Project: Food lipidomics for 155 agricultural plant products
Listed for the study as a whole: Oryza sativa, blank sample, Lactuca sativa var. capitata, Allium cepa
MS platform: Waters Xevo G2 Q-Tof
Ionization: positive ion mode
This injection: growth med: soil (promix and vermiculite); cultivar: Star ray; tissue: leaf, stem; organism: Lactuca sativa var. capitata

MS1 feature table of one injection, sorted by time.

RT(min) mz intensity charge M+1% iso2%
8.24 704.628 4.3e2 - - -
8.26 939.814 1.5e3 - - -
8.26 665.684 7.7e2 - - -
8.27 690.519 9.0e2 - - -
8.27 835.761 6.4e2 1 31 -
8.27 926.819 5.2e2 - - -
8.27 169.133 5.1e2 - - -
8.27 780.550 4.1e2 - - -
8.27 968.813 4.0e2 - - -
8.27 1012.871 4.0e2 - - -
8.27 409.392 3.6e2 - - -
8.27 903.777 3.4e2 - - -
8.27 927.837 3.0e2 - - -
8.29 812.557 9.4e2 - - -
8.29 838.767 9.0e2 - - -
8.29 692.505 8.1e2 - - -
8.29 814.558 7.9e2 - - -
8.29 188.960 6.8e2 - - -
8.29 903.743 5.5e2 1 86 -
8.29 969.833 3.2e2 - - -
8.30 477.444 1.5e3 - - -
8.30 1014.866 4.9e2 - - -
8.30 993.815 3.9e2 - - -
8.30 392.774 3.6e2 - - -
8.31 797.740 9.1e2 - - -
8.31 691.503 8.7e2 - - -
8.31 941.817 8.5e2 - - -
8.31 765.738 7.2e2 - - -
8.31 894.544 6.6e2 - - -
8.31 814.534 3.8e2 - - -
8.31 736.701 3.1e2 - - -
8.31 149.132 3.0e2 - - -
8.32 796.745 1.0e3 - - -
8.32 784.549 9.2e2 - - -
8.32 673.486 3.8e2 - - -
8.32 207.158 3.8e2 - - -
8.33 763.696 1.3e3 - - -
8.33 750.724 4.9e2 - - -
8.33 766.654 3.8e2 - - -
8.33 815.559 3.3e2 - - -
8.34 992.842 1.0e3 - - -
8.34 695.466 5.0e2 - - -
8.35 409.383 1.2e3 - - -
8.35 149.025 6.4e2 - - -
8.35 889.532 3.9e2 - - -
8.35 937.770 3.3e2 - - -
8.35 785.564 3.3e2 - - -
8.35 758.570 8.6e2 1 55 -
8.35 715.508 5.9e2 - - -
8.35 322.265 3.3e2 - - -
8.36 147.933 1.2e3 - - -
8.36 926.807 9.7e2 - - -
8.36 712.500 7.0e2 - - -
8.36 782.557 6.0e2 - - -
8.36 717.449 4.9e2 - - -
8.36 697.484 4.9e2 - - -
8.36 673.472 3.8e2 - - -
8.36 183.151 3.7e2 - - -
8.36 111.093 3.2e2 - - -
8.36 1036.882 1.2e3 - - -
8.36 939.796 7.1e2 - - -
8.36 890.047 5.5e2 1 70 -
8.36 1038.885 3.5e2 - - -
8.37 190.959 9.9e2 - - -
8.37 823.755 9.4e2 - - -
8.37 895.562 6.5e2 - - -
8.37 992.868 5.8e2 - - -
8.37 860.812 3.6e2 - - -
8.37 780.545 5.7e2 - - -
8.37 648.660 5.3e2 - - -
8.37 860.778 5.1e2 - - -
8.37 848.760 4.3e2 - - -
8.37 713.490 4.0e2 - - -
8.37 538.447 4.0e2 - - -
8.37 993.837 3.6e2 - - -
8.37 279.160 3.4e2 - - -
8.38 391.286 1.4e3 - - -
8.38 590.590 6.8e2 1 33 -
8.38 859.820 6.6e2 - - -
8.38 713.482 5.4e2 - - -
8.38 695.472 5.0e2 - - -
8.38 575.500 5.0e2 - - -
8.38 873.591 3.8e2 - - -
8.38 940.844 5.5e2 - - -
8.38 149.028 5.1e2 - - -
8.38 890.540 5.0e2 - - -
8.38 139.124 3.2e2 - - -
8.39 149.020 5.6e2 - - -
8.39 697.479 4.1e2 - - -
8.39 780.562 4.0e2 - - -
8.40 199.172 4.3e2 - - -
8.40 1110.949 3.2e2 - - -
8.40 714.514 9.9e2 - - -
8.40 1037.916 7.6e2 - - -
8.40 1083.742 6.1e2 - - -
8.40 1085.732 4.8e2 - - -
8.40 207.161 4.8e2 - - -
8.41 170.132 8.5e2 - - -
8.41 912.801 6.9e2 - - -
8.41 872.577 1.2e3 - - -
